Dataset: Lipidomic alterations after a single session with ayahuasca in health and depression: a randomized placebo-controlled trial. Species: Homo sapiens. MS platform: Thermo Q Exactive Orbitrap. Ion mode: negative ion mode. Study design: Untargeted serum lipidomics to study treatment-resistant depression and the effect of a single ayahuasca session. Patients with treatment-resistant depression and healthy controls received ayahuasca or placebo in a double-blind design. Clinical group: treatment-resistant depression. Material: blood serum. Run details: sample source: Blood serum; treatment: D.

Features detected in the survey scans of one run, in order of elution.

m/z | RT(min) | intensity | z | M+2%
351.2517 | 12.73 | 2.4e5 | - | -
256.2000 | 12.73 | 2.3e5 | - | -
387.2387 | 12.73 | 1.9e5 | - | -
201.1497 | 12.73 | 1.7e5 | - | -
197.1182 | 12.75 | 2.4e5 | - | -
186.0311 | 12.75 | 2.0e5 | - | -
207.0661 | 12.75 | 1.8e5 | - | -
389.2908 | 12.76 | 2.1e5 | - | -
533.2954 | 12.76 | 1.7e5 | - | -
383.3166 | 12.78 | 2.0e5 | - | -
361.0116 | 12.79 | 2.3e5 | - | -
243.1964 | 12.79 | 2.1e5 | - | -
135.0452 | 12.79 | 1.6e5 | - | -
424.1791 | 12.81 | 2.9e5 | - | -
293.0799 | 12.81 | 2.8e5 | - | -
233.1030 | 12.81 | 2.2e5 | - | -
214.1895 | 12.81 | 2.2e5 | - | -
465.2261 | 12.81 | 1.9e5 | - | -
311.2228 | 12.82 | 2.4e5 | - | -
212.9108 | 12.82 | 2.3e5 | - | -
325.1059 | 12.82 | 2.2e5 | - | -
391.1974 | 12.82 | 2.0e5 | - | -
337.1059 | 12.82 | 2.0e5 | - | -
125.0971 | 12.82 | 1.9e5 | - | -
420.1871 | 12.82 | 1.8e5 | - | -
150.0018 | 12.82 | 1.6e5 | - | -
396.1462 | 12.83 | 3.6e5 | - | -
145.0870 | 12.83 | 2.7e5 | - | -
381.1321 | 12.83 | 2.2e5 | - | -
434.2031 | 12.83 | 1.7e5 | - | -
288.0307 | 12.83 | 1.7e5 | - | -
236.9714 | 12.83 | 1.6e5 | - | -
267.2329 | 12.83 | 1.5e5 | - | -
355.1528 | 12.84 | 2.8e5 | - | -
483.1731 | 12.84 | 2.4e5 | - | -
283.2280 | 12.84 | 2.2e5 | - | -
361.9891 | 12.84 | 1.9e5 | - | -
195.1027 | 12.84 | 1.7e5 | - | -
449.1949 | 12.85 | 2.2e5 | - | -
341.2228 | 12.85 | 2.0e5 | - | -
371.2799 | 12.85 | 1.9e5 | - | -
245.1758 | 12.85 | 1.8e5 | - | -
108.9965 | 12.87 | 3.4e5 | - | -
343.0370 | 12.87 | 3.1e5 | - | -
459.9702 | 12.87 | 2.0e5 | - | -
215.0098 | 12.87 | 1.8e5 | - | -
167.0713 | 12.87 | 1.7e5 | - | -
450.1982 | 12.88 | 2.6e5 | - | -
459.3273 | 12.88 | 2.4e5 | - | -
419.2648 | 12.88 | 2.1e5 | - | -
283.1184 | 12.88 | 2.1e5 | - | -
325.1421 | 12.89 | 3.1e5 | - | -
267.1239 | 12.89 | 2.2e5 | - | -
117.0557 | 12.89 | 2.1e5 | - | -
253.1433 | 12.89 | 2.1e5 | - | -
385.2230 | 12.89 | 2.1e5 | - | -
397.2445 | 12.89 | 1.9e5 | - | -
517.3010 | 12.89 | 1.9e5 | - | -
260.9462 | 12.90 | 3.4e5 | - | -
241.0711 | 12.90 | 2.8e5 | - | -
131.0713 | 12.90 | 2.4e5 | - | -
405.1686 | 12.90 | 1.7e5 | - | -
211.9530 | 12.91 | 3.5e5 | - | -
183.9308 | 12.91 | 3.4e5 | - | -
411.1790 | 12.91 | 3.1e5 | - | -
353.1733 | 12.91 | 3.0e5 | - | -
397.1616 | 12.91 | 2.9e5 | - | -
323.1266 | 12.91 | 2.7e5 | - | -
469.2209 | 12.91 | 2.4e5 | - | -
297.1703 | 12.91 | 2.4e5 | - | -
392.1564 | 12.91 | 2.3e5 | - | -
415.1736 | 12.91 | 1.4e5 | - | -
353.1373 | 12.93 | 4.7e5 | - | -
314.1686 | 12.93 | 2.0e5 | - | -
351.1216 | 12.94 | 3.5e5 | - | -
279.1004 | 12.94 | 3.0e5 | - | -
117.9287 | 12.94 | 2.8e5 | - | -
179.9555 | 12.94 | 2.8e5 | - | -
339.1578 | 12.94 | 2.8e5 | - | -
351.1577 | 12.94 | 2.5e5 | - | -
130.9921 | 12.94 | 2.2e5 | - | -
293.1161 | 12.94 | 2.0e5 | - | -
357.1559 | 12.94 | 1.8e5 | - | -
349.1420 | 12.95 | 3.2e5 | - | -
511.3307 | 12.95 | 3.1e5 | - | -
286.0031 | 12.95 | 3.0e5 | - | -
375.2386 | 12.95 | 2.5e5 | - | -
395.1475 | 12.95 | 2.5e5 | - | -
355.1759 | 12.95 | 2.2e5 | - | -
339.1215 | 12.95 | 2.2e5 | - | -
357.1320 | 12.95 | 2.0e5 | - | -
383.1432 | 12.96 | 3.9e5 | - | -
455.2057 | 12.96 | 2.8e5 | - | -
478.2293 | 12.96 | 2.8e5 | - | -
321.1111 | 12.96 | 2.5e5 | - | -
343.1398 | 12.96 | 2.4e5 | - | -
323.0903 | 12.96 | 1.9e5 | - | -
335.2358 | 12.97 | 3.0e5 | - | -
373.2230 | 12.97 | 2.2e5 | - | -
200.9046 | 12.97 | 2.2e5 | - | -
152.9365 | 12.97 | 1.9e5 | - | -
493.2577 | 12.97 | 1.9e5 | - | -
212.9108 | 12.97 | 1.8e5 | - | -
168.0302 | 12.97 | 1.8e5 | - | -
144.1111 | 12.97 | 1.8e5 | - | -
409.1997 | 12.97 | 1.7e5 | - | -
269.1030 | 12.97 | 1.7e5 | - | -
341.1369 | 12.99 | 3.6e5 | - | -
335.1266 | 12.99 | 3.2e5 | - | -
519.1489 | 12.99 | 3.2e5 | - | -
438.1984 | 12.99 | 2.7e5 | - | -
165.0669 | 12.99 | 1.9e5 | - | -
525.2471 | 12.99 | 1.7e5 | - | -
137.0608 | 12.99 | 1.7e5 | - | -
409.1635 | 13.00 | 4.6e5 | - | -
230.9147 | 13.00 | 3.8e5 | - | -
206.9746 | 13.00 | 3.7e5 | - | -
541.3232 | 13.00 | 3.6e5 | - | -
395.1837 | 13.00 | 3.5e5 | - | -
309.1110 | 13.00 | 3.3e5 | - | -
295.0953 | 13.00 | 3.2e5 | - | -
467.2054 | 13.00 | 3.1e5 | - | -
453.2259 | 13.00 | 2.5e5 | - | -
489.2701 | 13.00 | 2.1e5 | - | -
157.9082 | 13.00 | 2.0e5 | - | -
367.1340 | 13.00 | 1.9e5 | - | -
137.0275 | 13.01 | 4.0e5 | - | -
337.1422 | 13.01 | 3.0e5 | - | -
155.9111 | 13.01 | 2.9e5 | - | -
482.2243 | 13.01 | 2.0e5 | - | -
495.4415 | 13.01 | 1.7e5 | - | -
369.1274 | 13.02 | 4.0e5 | - | -
173.8856 | 13.02 | 3.4e5 | - | -
231.1237 | 13.02 | 2.7e5 | - | -
434.2026 | 13.02 | 1.8e5 | - | -
409.1816 | 13.02 | 1.6e5 | - | -
222.9519 | 13.03 | 4.6e5 | - | -
307.0955 | 13.03 | 3.8e5 | - | -
367.1527 | 13.03 | 3.4e5 | - | -
381.1684 | 13.03 | 3.2e5 | - | -
363.1215 | 13.03 | 2.1e5 | - | -
380.1570 | 13.03 | 2.0e5 | - | -
257.1761 | 13.03 | 1.9e5 | - | -
253.1075 | 13.03 | 1.8e5 | - | -
202.0292 | 13.04 | 3.7e5 | - | -
209.0671 | 13.04 | 3.5e5 | - | -
259.0823 | 13.04 | 2.6e5 | - | -
509.2520 | 13.04 | 2.2e5 | - | -
515.3000 | 13.06 | 4.5e5 | - | -
255.0876 | 13.06 | 2.6e5 | - | -
146.8667 | 13.06 | 2.3e5 | - | -
243.9530 | 13.06 | 2.3e5 | - | -
182.9499 | 13.06 | 2.3e5 | - | -
435.2152 | 13.06 | 2.2e5 | - | -
320.1098 | 13.06 | 1.7e5 | - | -
313.1294 | 13.07 | 2.7e5 | - | -
367.2614 | 13.07 | 2.2e5 | - | -
496.2399 | 13.07 | 2.0e5 | - | -
469.2207 | 13.07 | 1.8e5 | - | -
173.0041 | 13.08 | 4.3e5 | - | -
144.8696 | 13.08 | 3.5e5 | - | -
287.9942 | 13.08 | 2.4e5 | - | -
531.2829 | 13.08 | 2.1e5 | - | -
491.2458 | 13.08 | 2.0e5 | - | -
417.2494 | 13.08 | 1.7e5 | - | -
197.9302 | 13.09 | 4.2e5 | - | -
130.9922 | 13.09 | 3.0e5 | - | -
141.0223 | 13.09 | 2.6e5 | - | -
594.2777 | 13.09 | 2.2e5 | - | -
283.1185 | 13.09 | 2.2e5 | - | -
172.1423 | 13.09 | 2.1e5 | - | -
151.0399 | 13.09 | 2.1e5 | - | -
286.9690 | 13.09 | 2.0e5 | - | -
487.2901 | 13.09 | 1.8e5 | - | -
313.2019 | 13.09 | 1.8e5 | - | -
112.0769 | 13.09 | 1.4e5 | - | -
323.0211 | 13.10 | 2.9e5 | - | -
489.2478 | 13.10 | 2.9e5 | - | -
437.1949 | 13.10 | 2.7e5 | - | -
389.2182 | 13.10 | 2.2e5 | - | -
355.2853 | 13.10 | 2.0e5 | - | -
425.0529 | 13.10 | 1.9e5 | - | -
494.2242 | 13.10 | 1.8e5 | - | -
357.2280 | 13.11 | 2.4e5 | - | -
267.1238 | 13.11 | 2.1e5 | - | -
619.2994 | 13.11 | 1.6e5 | - | -
516.3018 | 13.13 | 2.4e5 | - | -
539.3455 | 13.14 | 4.4e5 | - | -
204.9936 | 13.14 | 3.8e5 | - | -
217.0138 | 13.14 | 3.6e5 | - | -
216.9919 | 13.14 | 3.5e5 | - | -
670.5731 | 13.14 | 2.1e5 | - | -
365.9561 | 13.15 | 2.7e5 | - | -
203.0925 | 13.15 | 2.6e5 | - | -
269.1394 | 13.15 | 2.6e5 | - | -
206.9945 | 13.15 | 2.4e5 | - | -
309.2050 | 13.15 | 2.2e5 | - | -
323.2209 | 13.15 | 2.2e5 | - | -
457.2445 | 13.15 | 1.9e5 | - | -
380.0325 | 13.16 | 4.1e5 | - | -
